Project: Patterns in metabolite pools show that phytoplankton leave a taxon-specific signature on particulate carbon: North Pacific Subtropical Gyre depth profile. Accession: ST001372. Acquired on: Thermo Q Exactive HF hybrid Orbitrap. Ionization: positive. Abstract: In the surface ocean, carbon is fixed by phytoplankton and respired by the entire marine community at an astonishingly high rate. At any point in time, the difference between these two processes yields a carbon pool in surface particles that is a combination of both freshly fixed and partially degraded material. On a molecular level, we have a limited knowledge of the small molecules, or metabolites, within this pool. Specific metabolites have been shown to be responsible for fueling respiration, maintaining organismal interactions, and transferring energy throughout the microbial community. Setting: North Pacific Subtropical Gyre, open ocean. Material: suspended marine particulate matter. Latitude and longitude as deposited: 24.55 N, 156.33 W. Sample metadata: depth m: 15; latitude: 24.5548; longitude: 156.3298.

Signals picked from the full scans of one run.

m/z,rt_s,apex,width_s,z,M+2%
144.102,411,4.7e4,2,-,-
181.072,411,4.6e4,3,-,-
167.982,411,4.4e4,3,-,-
127.039,412,4.0e5,1,-,-
143.034,412,6.8e4,2,-,-
426.249,412,4.5e4,3,1,-
302.212,413,1.4e5,3,-,-
134.090,413,8.8e4,3,-,-
133.084,414,7.2e4,3,-,-
199.988,415,4.8e5,3,-,-
605.298,415,8.2e4,3,1,-
340.260,415,7.9e4,2,2,-
342.228,416,5.4e4,4,-,-
370.259,416,5.0e4,4,1,-
271.169,416,4.4e4,4,-,-
347.183,416,4.3e4,4,-,-
289.180,416,7.1e4,4,1,-
111.021,417,3.0e5,2,-,-
261.110,417,5.6e4,3,-,-
396.802,418,5.5e4,2,2,-
513.325,419,1.2e5,3,1,-
156.991,419,1.2e5,3,-,-
321.206,420,1.0e5,3,1,-
339.217,420,7.1e4,3,1,-
241.104,421,1.9e5,3,1,29
658.329,421,5.4e4,5,1,-
148.106,421,5.1e4,3,-,-
663.284,421,4.5e4,4,1,-
338.091,421,1.7e5,3,1,9
373.128,421,6.6e4,3,-,-
192.138,421,4.8e4,3,-,-
189.091,422,6.4e4,3,-,-
161.096,422,5.2e4,3,-,-
141.047,423,2.9e5,1,-,-
156.991,423,1.2e5,3,-,-
261.110,424,9.5e4,3,-,-
111.044,425,3.3e5,1,-,-
143.034,425,1.3e5,1,-,-
141.047,425,5.4e5,1,1,-
111.021,425,2.8e5,1,-,-
127.050,425,2.8e5,3,-,-
195.123,425,2.7e5,3,-,-
145.050,425,2.2e5,1,-,-
126.055,425,1.8e5,1,-,-
123.056,425,1.5e5,3,-,-
115.039,425,1.5e5,3,-,-
129.055,425,1.4e5,3,-,-
151.097,425,1.4e5,3,-,-
130.086,425,1.1e5,3,-,-
223.163,425,1.1e5,3,-,-
124.040,425,1.1e5,3,-,-
113.024,425,1.0e5,1,-,-
168.066,425,1.0e5,1,-,-
110.060,425,9.8e4,3,-,-
163.075,425,7.5e4,6,-,-
96.045,425,7.5e4,3,-,-
102.055,425,7.3e4,3,-,-
186.076,425,7.0e4,2,-,-
128.071,425,6.9e4,1,-,-
112.051,425,6.7e4,6,-,-
239.128,425,6.5e4,4,-,-
104.071,425,6.1e4,2,-,-
183.140,425,5.8e4,3,-,-
132.102,425,5.8e4,3,-,-
181.102,425,5.3e4,8,-,-
118.087,425,5.2e4,7,-,-
101.060,425,5.1e4,3,-,-
170.081,425,4.7e4,3,-,-
144.066,425,4.6e4,3,-,-
114.055,425,4.6e4,3,-,-
113.035,425,4.3e4,3,-,-
125.024,425,4.3e4,3,-,-
140.071,425,4.2e4,3,-,-
98.061,425,4.2e4,3,-,-
156.991,426,1.4e5,3,-,-
111.044,426,6.2e5,1,-,-
109.029,426,2.5e5,1,-,-
99.045,426,2.2e5,1,-,-
113.060,426,1.3e5,3,-,-
112.040,426,5.8e4,3,-,-
407.207,427,9.0e4,3,1,-
111.021,427,3.6e5,4,-,-
216.096,427,5.6e4,18,-,-
225.055,427,4.4e4,3,-,-
188.564,427,9.3e4,34,-,-
148.106,427,5.9e4,4,-,-
223.138,427,5.0e4,3,-,-
195.123,428,9.5e4,1,-,-
199.988,428,4.9e5,8,-,-
273.185,429,6.9e4,6,1,-
291.196,429,9.9e4,6,1,-
195.123,429,1.5e5,2,-,-
143.034,429,8.0e4,1,-,-
349.199,429,6.0e4,7,-,-
344.243,429,5.8e4,6,-,-
183.989,429,5.4e4,9,-,-
372.275,430,6.0e4,6,1,-
216.096,430,5.3e4,11,-,-
637.308,431,6.1e5,2,1,7
557.352,431,1.5e5,3,1,-
659.290,431,5.5e4,2,1,-
111.021,431,2.5e5,2,-,-
453.344,431,7.0e4,3,2,-
199.988,432,4.1e5,3,-,-
253.144,432,7.1e4,3,-,-
316.212,432,4.9e4,3,-,-
412.291,432,4.6e4,10,-,-
212.165,433,1.3e5,3,1,-
230.175,433,8.9e4,3,-,-
199.988,434,4.0e5,2,1,-
181.122,434,5.7e4,4,-,-
209.060,434,4.8e4,3,-,-
158.154,434,1.1e5,11,-,-
188.564,434,9.3e4,6,-,-
199.988,435,4.2e5,2,1,-
141.047,436,1.5e5,2,-,-
195.123,436,9.0e4,11,-,-
287.141,436,5.0e4,4,-,-
156.991,436,1.3e5,3,-,-
199.988,437,4.0e5,6,-,-
216.096,438,4.5e4,10,-,-
263.128,438,1.9e5,3,1,-
326.196,438,1.1e5,3,1,-
281.139,438,8.3e4,3,-,-
303.120,438,6.9e4,2,1,-
245.117,438,5.6e4,3,-,-
156.991,439,1.1e5,3,-,-
421.223,439,9.5e4,3,1,-
403.212,439,6.5e4,3,1,-
342.264,439,1.0e5,3,1,-
188.564,439,8.9e4,11,-,-
191.107,440,5.7e4,4,-,-
323.186,442,5.3e4,3,1,-
111.021,443,2.6e5,1,-,-
539.286,443,5.2e4,2,1,-
199.988,443,4.1e5,7,1,-
344.244,443,4.8e4,6,1,-
359.222,444,5.2e4,3,1,-
332.222,444,4.4e4,4,1,-
111.021,444,2.6e5,3,-,-
167.143,444,4.6e4,3,-,-
185.154,444,4.5e4,3,-,-
468.260,445,4.6e4,3,1,-
156.991,445,1.1e5,2,-,-
207.138,445,7.9e4,3,-,-
500.380,445,7.0e4,6,1,-
111.021,447,2.4e5,2,-,-
111.044,449,4.2e5,1,-,-
141.047,449,2.5e5,1,-,-
99.045,449,1.9e5,1,-,-
115.039,449,1.8e5,2,-,-
195.123,449,1.5e5,6,-,-
109.029,449,1.4e5,2,-,-
145.050,449,1.3e5,1,-,-
130.086,449,1.2e5,1,-,-
126.055,449,1.2e5,1,-,-
143.034,449,1.1e5,3,-,-
110.060,449,9.9e4,1,-,-
96.045,449,9.4e4,1,-,-
113.024,449,9.4e4,2,-,-
124.040,449,8.5e4,3,-,-
102.055,449,6.4e4,1,-,-
118.087,449,5.5e4,2,-,-
104.071,449,5.0e4,2,-,-
128.071,449,4.7e4,2,-,-
132.102,449,4.4e4,3,-,-
112.076,449,4.3e4,3,-,-
199.566,450,3.3e5,3,-,-
260.113,450,1.5e5,3,1,-
300.106,450,9.4e4,3,-,-
188.564,450,8.6e4,5,-,-
201.131,450,8.0e4,6,-,-
199.988,450,3.9e5,2,-,-
220.079,450,2.8e5,3,-,-
207.552,450,9.3e4,4,-,-
362.076,450,4.9e4,3,-,-
183.989,450,4.2e4,3,-,-
286.157,451,7.7e4,3,-,-
393.210,452,9.9e4,3,1,-
167.999,453,7.2e4,422,-,-
357.206,453,4.7e4,3,1,-
483.259,454,8.1e4,3,-,-
321.206,454,6.7e4,6,-,-
484.270,454,3.3e5,3,1,-
156.991,454,1.2e5,8,-,-
131.086,454,6.1e4,3,-,-
191.107,455,4.7e5,3,1,-
209.117,455,4.4e5,3,1,-
163.112,455,3.3e5,3,1,-
111.021,455,2.7e5,6,-,-
330.174,455,7.5e4,2,-,-
145.101,455,6.6e4,3,-,-
307.154,455,5.8e4,3,-,-
573.253,455,5.7e5,3,1,-
551.271,455,2.5e5,3,1,-
251.201,455,8.2e4,3,1,-
596.329,455,7.3e4,3,1,-
165.062,455,5.7e4,3,-,-
343.227,456,7.2e4,3,1,-
267.159,458,1.0e5,3,1,-
330.228,458,7.2e4,3,-,-
249.149,458,4.4e4,3,-,-
127.039,459,5.8e5,1,-,-
141.047,459,4.7e5,1,-,-
198.185,459,2.8e5,4,1,-
127.050,459,2.7e5,2,-,-
111.044,459,1.5e5,1,-,-
126.055,459,1.2e5,1,-,-
168.066,459,1.2e5,1,-,-
156.991,459,1.1e5,2,-,-
145.050,459,1.0e5,2,-,-
110.060,459,9.9e4,1,-,-
115.039,459,9.8e4,1,-,-
129.055,459,8.9e4,1,-,-
130.086,459,8.3e4,1,-,-
109.029,459,6.8e4,2,-,-
96.045,459,6.2e4,1,-,-
153.055,459,5.2e4,2,-,-
230.085,459,5.2e4,3,-,-
186.076,459,5.0e4,1,-,-
128.071,459,4.8e4,1,-,-
98.061,459,4.7e4,1,-,-
112.076,459,4.3e4,1,-,-
199.988,459,4.0e5,3,1,-
111.021,460,2.9e5,8,-,-
417.227,461,3.1e5,2,1,-
353.211,461,1.3e5,3,1,-
371.222,461,1.1e5,2,1,-
399.217,461,8.7e4,2,1,-
269.117,461,5.2e4,2,-,-
199.988,461,3.9e5,6,1,-
167.107,462,4.7e4,4,-,-
291.196,462,4.6e4,3,-,-
188.564,462,1.7e5,12,-,-
365.233,462,9.1e4,3,1,-
612.375,462,8.7e4,3,1,-
347.222,462,6.0e4,3,-,-
273.185,462,5.8e4,3,-,-
452.265,463,5.9e4,3,1,-
316.227,463,8.0e4,3,1,-
195.550,464,5.7e4,4,-,-
208.575,464,4.5e5,4,2,-
319.054,464,2.6e5,4,1,-
180.073,464,1.7e5,4,2,-
339.069,464,1.1e5,4,1,-
189.060,464,1.0e5,4,2,-
370.067,464,7.0e4,4,-,-
282.076,464,6.1e4,3,-,-
382.244,464,5.6e4,11,-,-
274.090,465,4.4e5,3,2,-
278.027,465,4.2e5,4,1,-
294.000,465,1.8e5,4,1,-
167.549,465,1.3e5,3,2,-
176.554,465,1.0e5,4,-,-
450.249,465,9.9e4,3,1,-
433.223,465,8.8e4,3,1,-
216.097,465,5.7e4,50,-,-
415.212,465,5.4e4,3,-,-
262.050,465,5.3e4,4,-,-
253.577,465,4.9e4,3,2,-
190.058,465,4.6e4,4,-,-
160.031,465,4.3e4,4,-,-
156.991,465,1.2e5,3,-,-
295.227,465,6.1e4,3,1,-
620.265,465,4.3e4,3,-,-
289.144,465,1.5e5,3,1,-
348.275,465,4.3e4,3,-,-
111.021,466,2.7e5,2,-,-
127.039,466,5.7e5,1,-,-
95.050,466,5.0e5,6,-,-
111.044,466,9.0e4,1,-,-
143.034,466,6.0e4,1,-,-
137.096,466,5.3e4,8,-,-
589.303,468,1.7e5,3,1,-
315.196,468,9.4e4,6,1,-
251.201,468,2.7e5,5,1,-
113.060,468,2.5e5,4,-,-
304.176,468,2.3e5,3,1,-
332.207,468,1.3e5,3,1,-
309.131,469,6.1e5,3,1,-
269.211,469,1.2e5,5,1,-
293.157,469,9.9e4,3,1,-
287.149,469,4.3e4,3,-,-
620.264,469,2.0e5,2,1,-
156.991,470,1.1e5,4,-,-
199.988,470,4.1e5,4,-,-
111.044,471,3.9e5,2,-,-
141.047,471,1.9e5,2,-,-
143.034,471,1.1e5,3,-,-
110.060,471,9.3e4,2,-,-
124.040,471,8.7e4,2,-,-
113.024,471,8.4e4,2,-,-
192.062,471,8.3e4,2,-,-
96.045,471,7.8e4,2,-,-
130.086,471,7.5e4,2,-,-
99.045,471,7.3e4,2,-,-
126.055,471,6.9e4,2,-,-
145.050,471,4.9e4,2,-,-
201.131,471,4.7e4,5,-,-
112.076,471,4.3e4,2,-,-
115.039,471,4.3e4,2,-,-
111.021,471,2.6e5,5,-,-
225.055,471,6.4e4,3,-,-
199.988,471,3.8e5,4,1,-
349.201,472,1.3e5,3,1,-
156.991,472,1.1e5,4,-,-
205.123,472,1.0e5,3,1,-
187.112,472,5.2e4,3,-,-
279.196,472,4.6e4,3,-,-
195.123,473,1.4e5,7,-,-
323.222,473,7.3e4,3,1,-
231.138,474,1.0e5,3,1,-
255.159,474,4.7e5,3,1,-
173.079,474,8.8e4,216,-,-
322.243,474,6.6e4,3,1,-
195.138,474,4.9e4,3,-,-
300.217,475,1.1e5,3,1,-
272.186,475,6.8e4,3,-,-
259.170,475,5.8e4,4,-,-
398.291,475,2.7e5,4,1,-
221.117,475,1.2e5,3,1,-
203.107,475,7.7e4,3,-,-
470.333,475,6.4e4,6,1,-
353.157,475,2.7e5,3,1,-
348.202,475,2.6e5,3,1,-
111.021,475,2.4e5,3,-,-
376.233,475,5.0e4,3,-,-
281.190,475,4.5e4,4,-,-
375.215,476,3.1e5,4,1,-
335.222,476,2.6e5,4,1,-
289.249,476,1.3e5,3,1,-
266.173,476,1.2e5,3,1,-
161.096,476,5.5e4,4,-,-
179.107,476,5.2e4,25,-,-
250.199,476,4.4e4,3,-,-
299.201,476,4.9e5,3,1,-
370.259,476,3.5e5,4,1,-
216.607,476,1.1e5,4,2,-
219.138,476,1.0e5,4,1,-
91.055,476,6.8e4,18,-,-
391.180,476,5.6e4,3,-,-
471.202,476,5.2e4,4,-,-
201.128,476,4.9e4,4,-,-
358.175,477,1.3e5,3,1,-
236.086,477,8.9e4,3,1,-
312.170,477,5.1e4,3,-,-
231.159,478,8.3e4,3,-,-
279.156,478,5.7e4,3,-,-
302.233,478,5.6e4,3,-,-
257.175,478,5.3e4,3,-,-
141.047,478,2.1e5,1,-,-
269.211,478,5.6e4,3,-,-
620.265,478,4.9e4,3,-,-
176.083,478,4.6e4,3,-,-
199.988,479,3.7e5,3,-,-
205.123,479,1.1e5,3,1,-
187.112,479,6.5e4,3,-,-
233.117,479,5.4e4,3,-,-
251.201,479,4.7e4,3,-,-
156.991,480,1.2e5,5,-,-
315.196,480,9.2e4,14,-,-
396.275,480,6.0e4,15,1,-
177.055,480,2.6e5,3,1,-
223.097,480,2.2e5,3,1,-
195.123,480,1.3e5,7,-,-
377.160,480,5.2e4,3,-,-
149.023,480,5.5e5,5,1,-
190.050,480,7.0e4,4,-,-
261.128,481,5.5e4,3,-,-
199.988,481,3.7e5,5,1,-
111.021,481,2.7e5,5,-,-
156.991,481,1.2e5,3,-,-
111.044,481,1.1e5,2,-,-
109.029,481,4.6e4,2,-,-
123.046,481,4.3e4,6,-,-
188.564,484,8.5e4,17,-,-
156.991,484,1.2e5,2,-,-
433.223,485,3.3e5,3,1,-
450.249,485,1.5e5,3,1,-
301.180,485,7.4e4,3,1,-
393.191,485,5.5e4,3,1,-
313.180,485,5.3e4,4,-,-
413.136,485,4.4e4,2,-,-
141.047,485,2.2e5,3,-,-
249.185,485,1.8e5,3,1,-
127.050,485,1.4e5,3,-,-
331.191,485,1.3e5,3,1,-
307.188,485,5.5e4,3,-,-
297.628,485,5.2e4,3,2,-
145.050,485,4.3e4,3,-,-
91.030,485,4.3e4,5,-,-
199.988,486,3.8e5,4,-,-
330.264,486,6.2e4,4,1,-
123.081,486,4.6e4,4,-,-
267.196,487,2.5e5,4,1,-
111.021,488,2.7e5,15,-,-
156.991,488,1.1e5,4,-,-
317.211,488,9.7e4,8,-,-
299.201,488,6.2e4,6,1,-
233.117,488,5.3e4,3,-,-
